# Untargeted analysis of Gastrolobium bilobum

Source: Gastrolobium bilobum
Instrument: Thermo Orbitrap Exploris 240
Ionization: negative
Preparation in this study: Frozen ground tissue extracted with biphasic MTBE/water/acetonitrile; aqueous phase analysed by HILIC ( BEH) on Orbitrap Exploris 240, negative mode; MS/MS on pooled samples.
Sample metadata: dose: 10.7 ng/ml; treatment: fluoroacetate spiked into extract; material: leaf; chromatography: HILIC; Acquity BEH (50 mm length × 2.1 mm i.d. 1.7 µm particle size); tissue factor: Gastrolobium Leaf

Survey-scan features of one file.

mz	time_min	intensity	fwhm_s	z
358.0992	1.85	3.0e5	1	-
332.9220	1.85	2.3e5	5	-
259.0590	1.85	1.7e5	1	-
329.0883	1.85	1.2e5	1	-
325.0931	1.85	1.1e5	1	-
337.0752	1.85	9.1e4	1	-
221.0667	1.85	6.5e4	1	-
331.0802	1.85	4.4e5	1	1
210.9833	1.85	7.5e4	6	-
261.0560	1.85	7.3e4	1	-
286.0781	1.85	5.7e4	1	-
144.9774	1.85	3.1e5	11	-
255.0722	1.85	1.6e5	4	-
207.0663	1.85	9.2e4	1	-
234.7615	1.85	6.5e4	3	-
280.9830	1.85	5.0e4	2	-
172.9579	1.86	5.1e5	9	-
197.9632	1.86	1.4e5	4	-
157.8719	1.86	1.3e5	5	-
232.9246	1.86	7.9e4	7	-
384.8621	1.86	7.0e4	6	-
260.9163	1.86	5.3e4	1	-
299.9191	1.86	1.5e5	8	-
400.0497	1.86	5.0e4	1	-
383.0599	1.86	2.1e5	1	1
296.9815	1.86	1.4e5	5	-
181.0718	1.86	1.1e5	1	-
254.9265	1.86	5.0e4	2	-
226.8012	1.86	1.1e5	5	-
451.0473	1.86	7.9e4	1	-
227.0545	1.86	7.6e4	4	-
395.1168	1.86	5.9e4	1	-
396.8921	1.86	5.7e4	4	-
327.1297	1.87	2.5e5	2	-
188.9331	1.87	6.7e4	11	-
236.0889	1.87	5.8e4	1	-
317.1008	1.87	4.9e4	1	-
532.0077	1.87	4.7e4	1	-
396.0329	1.87	1.5e5	1	-
174.9551	1.87	8.8e4	3	-
117.0194	1.87	5.3e4	8	-
371.1198	1.87	4.7e4	1	-
82.9719	1.87	1.3e5	6	-
178.8152	1.87	5.7e4	5	-
464.0200	1.87	9.9e4	1	-
472.8336	1.87	6.2e4	4	-
326.9034	1.87	4.6e5	5	-
98.9719	1.87	2.3e5	9	-
546.8395	1.87	5.5e4	2	-
224.8035	1.88	1.3e5	6	-
210.8841	1.88	7.2e4	2	-
371.9013	1.88	6.0e4	1	-
385.1140	1.88	1.5e5	1	-
170.8709	1.88	5.0e4	2	-
88.0040	1.88	5.0e4	11	-
258.9159	1.88	4.0e5	9	-
129.9758	1.88	2.4e5	4	-
275.0885	1.88	7.9e4	1	-
157.0619	1.88	1.6e5	1	-
254.9604	1.88	8.1e4	1	-
204.0855	1.88	6.6e4	5	-
232.9443	1.88	4.9e4	3	-
232.7639	1.89	9.6e4	3	-
212.8818	1.89	5.6e4	4	-
435.8940	1.89	4.9e4	2	-
93.0079	1.89	5.6e5	4	-
394.8908	1.89	5.4e5	5	1
343.0458	1.89	3.4e5	4	-
100.9050	1.89	9.0e4	1	-
367.9065	1.89	8.6e4	4	-
227.0590	1.89	8.6e4	2	-
444.9730	1.89	5.0e4	3	-
306.9193	1.89	8.4e4	5	-
256.9582	1.89	5.5e4	1	-
203.0561	1.89	2.3e5	1	-
191.0561	1.89	1.9e5	3	-
101.0244	1.90	3.0e5	2	-
299.0772	1.90	2.5e5	1	-
229.0484	1.90	1.8e5	1	-
125.8998	1.90	7.0e4	2	-
272.0624	1.90	6.8e4	2	-
261.0616	1.90	5.5e4	1	-
137.0245	1.90	5.3e4	1	-
322.9139	1.90	4.9e4	1	-
161.0455	1.90	5.9e5	2	-
118.9926	1.90	5.4e5	11	-
143.0350	1.90	3.3e5	2	-
318.9798	1.90	2.2e5	11	-
149.0456	1.90	2.0e5	2	-
294.0524	1.90	1.9e5	4	-
239.0537	1.90	1.7e5	1	-
344.9791	1.90	1.6e5	8	-
245.0434	1.90	1.0e5	2	-
307.0413	1.90	9.1e4	1	-
144.9919	1.90	8.3e4	2	-
374.9068	1.90	7.6e4	4	-
231.0455	1.90	6.7e4	1	-
190.8884	1.90	6.3e4	2	-
307.0647	1.90	6.2e4	1	-
266.0882	1.90	5.6e5	1	1
119.0349	1.90	4.2e5	1	-
71.0138	1.90	3.2e5	2	-
59.0138	1.90	3.0e5	2	-
131.0714	1.90	2.4e5	1	-
160.0615	1.90	2.3e5	1	-
131.0350	1.90	1.7e5	1	-
87.0087	1.90	1.6e5	7	-
375.0286	1.90	1.2e5	1	-
194.9887	1.90	1.0e5	4	-
84.9907	1.90	7.0e4	7	-
245.0779	1.90	6.0e4	1	-
443.0167	1.90	5.7e4	1	-
193.0718	1.90	5.3e4	2	-
144.8944	1.90	4.6e4	4	-
98.9068	1.90	1.8e5	4	-
220.0826	1.90	1.2e5	1	-
281.0620	1.90	6.9e4	1	-
142.8966	1.90	6.5e4	5	-
157.0118	1.90	5.4e4	1	-
174.9562	1.90	5.4e4	2	-
511.0034	1.90	5.3e4	1	-
294.9823	1.90	5.2e4	3	-
462.8783	1.91	1.9e5	4	-
400.9093	1.91	1.7e5	4	-
468.8966	1.91	1.6e5	2	-
126.9050	1.91	1.3e5	6	-
230.9697	1.91	1.2e5	2	-
536.8837	1.91	1.1e5	1	-
222.0983	1.91	8.2e4	1	-
442.8942	1.91	5.5e4	2	-
598.8530	1.91	5.2e4	1	-
530.8659	1.91	1.1e5	2	-
91.0124	1.91	5.4e4	3	-
100.9051	1.91	5.3e4	1	-
698.8659	1.91	5.6e4	2	-
50.3251	1.91	4.7e4	2	-
656.8849	1.92	5.0e5	1	1
724.8721	1.92	3.4e5	1	1
690.8787	1.92	2.6e5	1	-
622.8911	1.92	1.6e5	1	2
826.8537	1.92	1.5e5	1	-
691.3802	1.92	9.3e4	1	-
725.3735	1.92	9.2e4	1	2
894.8417	1.92	8.5e4	1	-
732.8593	1.92	5.8e4	1	-
759.3678	1.92	4.8e4	1	-
588.8975	1.92	5.7e5	2	1
758.8660	1.92	1.6e5	1	-
793.3623	1.92	7.3e4	1	2
792.8601	1.92	2.0e5	1	1
860.8463	1.92	1.2e5	1	-
317.9513	1.92	1.1e5	3	-
521.9139	1.92	8.6e4	2	-
657.3864	1.92	7.0e4	1	2
664.8717	1.92	5.1e4	1	-
454.9273	1.92	4.7e4	1	-
121.0393	1.92	5.0e4	1	-
220.0826	1.93	9.2e4	1	-
293.1243	1.93	8.9e4	1	-
266.0881	1.93	3.9e5	1	1
436.9488	1.93	5.1e4	2	-
161.0455	1.94	3.5e5	2	-
175.0248	1.94	1.0e5	2	-
318.1195	1.94	6.0e4	1	-
192.8406	1.94	5.3e4	7	-
232.9867	1.94	4.9e4	2	-
96.0203	1.94	4.9e4	1	-
160.0616	1.94	4.9e4	1	-
507.1357	1.94	4.9e4	1	-
299.0984	1.94	1.8e5	2	-
71.0139	1.94	1.5e5	2	-
212.9792	1.94	1.5e5	9	-
329.0879	1.94	1.3e5	1	-
59.0138	1.94	1.2e5	2	-
305.0181	1.94	9.1e4	2	-
300.9742	1.94	6.8e4	2	-
275.0385	1.94	5.9e4	2	-
205.0718	1.94	4.7e4	2	-
255.0722	1.94	3.6e5	2	-
227.0773	1.94	3.4e5	1	-
293.0491	1.94	2.9e5	2	-
173.0455	1.94	2.3e5	2	-
297.1191	1.94	2.0e5	1	-
323.0597	1.94	1.9e5	2	-
131.0350	1.94	1.4e5	2	-
411.1121	1.94	1.2e5	2	-
285.0828	1.94	8.7e4	2	-
231.0485	1.94	8.1e4	2	-
325.1142	1.94	7.3e4	1	-
245.0432	1.94	7.1e4	1	-
309.0205	1.94	6.8e4	1	-
172.0616	1.94	5.6e4	1	-
265.0930	1.94	5.2e4	1	-
277.0539	1.94	4.8e4	1	-
143.0350	1.94	1.9e5	2	-
173.0094	1.94	1.3e5	2	-
230.9698	1.94	9.6e4	5	-
97.0119	1.94	9.5e4	2	-
241.0329	1.94	8.6e4	2	-
323.1349	1.94	8.6e4	2	-
381.1035	1.94	5.1e4	2	-
101.0244	1.95	3.9e5	2	-
243.0510	1.95	1.0e5	1	-
371.1196	1.95	9.1e4	2	-
368.9614	1.95	5.5e4	2	-
307.0648	1.95	9.1e4	2	-
174.9262	1.95	5.3e4	2	-
173.9262	1.96	5.6e5	1	-
129.9363	1.96	2.6e5	1	-
145.9236	1.96	9.6e4	1	-
229.0484	1.96	9.0e4	1	-
101.9338	1.96	8.3e4	1	-
315.0934	1.96	7.0e4	1	-
115.9207	1.96	4.9e4	1	-
101.9415	1.96	4.8e4	1	-
215.0329	1.96	7.7e4	2	-
147.9469	1.96	4.8e4	1	-
116.9285	1.96	1.1e5	3	-
530.8657	1.96	6.2e4	2	-
175.0360	1.96	5.0e4	1	-
397.0964	1.97	2.9e5	1	1
389.1303	1.97	1.1e5	1	-
308.9819	1.97	5.7e4	5	-
283.1036	1.97	1.5e5	1	-
346.0991	1.97	1.2e5	1	-
319.0804	1.97	1.0e5	1	-
308.0987	1.97	9.6e4	1	-
142.8966	1.97	6.7e4	2	-
376.9690	1.97	5.9e4	2	-
136.8631	1.97	4.4e5	6	-
326.9034	1.97	2.3e5	5	-
182.9777	1.97	1.0e5	4	-
462.8782	1.97	9.9e4	2	-
138.8602	1.97	1.0e5	1	-
57.9757	1.97	6.3e4	7	-
394.8907	1.98	2.7e5	5	-
227.0541	1.98	6.2e4	1	-
194.9058	1.98	5.4e4	2	-
171.9469	1.98	5.3e4	1	-
337.0777	1.98	1.2e5	1	-
240.9943	1.98	9.9e4	4	-
173.0064	1.98	2.7e5	4	-
211.0823	1.98	9.1e4	1	-
99.0088	1.98	8.7e4	2	-
435.8940	1.98	8.5e4	6	-
289.0154	1.98	6.9e4	3	-
230.9984	1.98	6.6e4	4	-
172.9579	1.98	5.4e4	2	-
178.8152	1.98	5.0e4	4	-
189.9969	1.99	2.6e5	4	-
217.0330	1.99	1.2e5	3	-
171.0299	1.99	7.3e4	4	-
233.0280	1.99	6.9e4	2	-
218.9643	1.99	5.0e4	5	-
189.0405	1.99	1.5e5	3	-
182.9988	1.99	7.9e4	2	-
231.0487	1.99	6.0e4	2	-
198.0384	1.99	5.8e4	1	-
238.9316	1.99	5.0e4	4	-
269.0699	1.99	4.6e4	3	-
234.0230	1.99	7.6e4	2	-
197.9632	1.99	1.7e5	6	-
287.0522	1.99	1.5e5	1	-
68.9958	1.99	1.3e5	2	-
262.9771	1.99	4.9e4	1	-
142.9817	1.99	6.3e4	4	-
129.9758	2.00	2.3e5	4	-
307.0660	2.00	5.9e4	3	-
100.9051	2.00	5.3e4	4	-
226.8012	2.00	5.3e4	6	-
247.9601	2.00	5.1e4	5	-
503.8812	2.00	4.7e4	4	-
146.9660	2.00	2.5e5	5	-
258.9159	2.01	1.6e5	6	-
311.0985	2.01	8.9e4	2	-
182.9987	2.01	8.1e4	2	-
358.9586	2.01	5.9e4	3	-
68.9958	2.01	1.3e5	1	-
349.8670	2.01	4.9e4	2	-
357.1040	2.01	1.0e5	4	-
157.8718	2.01	8.1e4	3	-
210.8840	2.01	5.9e4	2	-
155.8742	2.02	1.2e5	5	-
243.0180	2.02	6.4e4	1	-
419.1408	2.02	6.1e4	1	-
425.0914	2.02	4.7e4	2	-
346.0990	2.02	5.3e5	1	1
283.1034	2.02	4.8e5	1	1
319.0802	2.02	3.1e5	1	1
389.1302	2.02	2.4e5	1	-
345.1038	2.02	2.1e5	1	-
277.0522	2.02	1.4e5	2	-
447.0930	2.02	1.0e5	1	-
403.0673	2.02	8.4e4	1	-
433.1563	2.02	7.7e4	1	-
221.0666	2.02	5.5e4	1	-
353.0702	2.02	5.6e5	1	1
302.0729	2.02	4.6e5	1	1
275.0540	2.02	4.4e5	1	-
240.0806	2.02	2.0e5	1	1
285.0828	2.02	1.9e5	1	-
68.9958	2.02	1.3e5	3	-
465.0838	2.02	9.4e4	1	-
150.0489	2.02	5.4e4	1	-
203.0174	2.02	5.4e4	5	-
358.1353	2.02	9.7e4	1	-
201.0017	2.02	7.5e4	5	-
402.1618	2.02	5.7e4	1	-
237.0251	2.02	5.7e4	2	-
431.1405	2.03	2.2e5	1	-
118.0510	2.03	1.7e5	1	-
222.9837	2.03	1.4e5	5	-
441.1225	2.03	1.3e5	1	-
327.1298	2.03	1.2e5	1	-
373.1352	2.03	2.9e5	1	1
135.0299	2.03	2.3e5	4	-
304.0341	2.03	2.3e5	1	-
186.0383	2.03	1.7e5	1	-
390.1253	2.03	9.6e4	1	-
203.0287	2.03	8.4e4	1	-
254.0258	2.03	8.2e4	1	-
372.0214	2.03	7.7e4	1	-
210.9835	2.03	6.6e4	5	-
91.0243	2.03	5.8e4	4	-
322.0135	2.03	5.0e4	1	-
182.9778	2.03	9.4e4	5	-
79.0176	2.03	6.9e4	4	-
332.0962	2.03	4.9e4	1	-
519.1929	2.03	4.9e4	1	-
475.1669	2.03	1.6e5	1	-
227.0565	2.03	7.4e4	2	-
363.1063	2.03	7.3e4	1	-
290.9711	2.04	1.1e5	5	-
269.0879	2.04	9.1e4	1	-
319.0647	2.04	1.2e5	2	-
288.9546	2.04	1.0e5	2	-
395.0185	2.04	7.5e4	2	-
290.9524	2.04	7.4e4	2	-
89.0244	2.04	6.1e5	1	-
367.9065	2.04	1.9e5	6	-
245.9842	2.04	1.4e5	3	-
363.0911	2.04	6.1e4	2	-
217.9919	2.04	5.6e4	1	-
217.0831	2.05	1.2e5	1	-
271.0683	2.05	1.2e5	1	-
366.0224	2.05	7.8e4	1	-
344.0402	2.05	4.9e5	1	1
174.9561	2.05	7.2e4	4	-
249.0148	2.05	5.2e4	1	-
327.0310	2.05	2.3e5	2	1
273.9787	2.05	1.1e5	2	-
347.0593	2.05	9.1e4	2	-
399.9714	2.05	5.0e4	2	-
405.1015	2.05	5.1e5	1	-
375.0521	2.05	3.3e5	2	-
346.9783	2.05	6.4e4	6	-
254.0517	2.05	5.6e4	1	-
365.0212	2.05	5.6e4	2	-
226.9965	2.06	9.4e4	3	-
305.0490	2.06	7.3e4	2	-
383.1195	2.06	2.8e5	2	1
371.1195	2.06	1.0e5	3	-
290.9808	2.06	5.4e4	2	-
321.0828	2.06	6.4e4	1	-
225.0616	2.06	6.0e4	2	-
523.0892	2.06	2.2e5	1	-
421.1288	2.06	1.2e5	1	-
601.1596	2.06	6.2e4	1	-
182.9787	2.07	8.1e4	2	-
509.0213	2.07	7.6e4	1	-
320.0922	2.07	5.6e5	1	1
68.0016	2.07	1.4e5	2	-
459.0451	2.07	6.4e4	2	-
551.1829	2.08	5.9e5	1	1
477.1473	2.08	5.7e5	2	1
400.0917	2.08	1.8e5	2	-
249.9423	2.08	1.5e5	1	-
550.0244	2.08	1.5e5	2	-
642.0353	2.08	1.5e5	1	1
436.0316	2.08	1.4e5	1	-
157.9314	2.08	9.9e4	2	-
141.9364	2.08	8.2e4	1	-
233.9298	2.08	5.7e5	1	-
59.2419	2.08	3.5e5	2	-
482.0372	2.08	3.3e5	1	1
188.9416	2.08	3.0e5	1	-
431.1408	2.08	1.9e5	2	-
52.7927	2.08	1.5e5	1	-
349.8670	2.08	1.4e5	1	-
227.0560	2.08	1.4e5	3	-
203.9368	2.08	1.3e5	2	-
186.9342	2.08	1.2e5	1	-
115.0037	2.08	1.2e5	1	-
300.9200	2.08	1.1e5	0	-
175.9417	2.08	1.0e5	2	-
504.0189	2.08	7.2e4	1	-
751.2127	2.08	5.8e4	1	-
80.0016	2.08	5.3e4	7	-
54.5739	2.08	4.7e4	1	-
521.1724	2.08	4.5e5	1	1
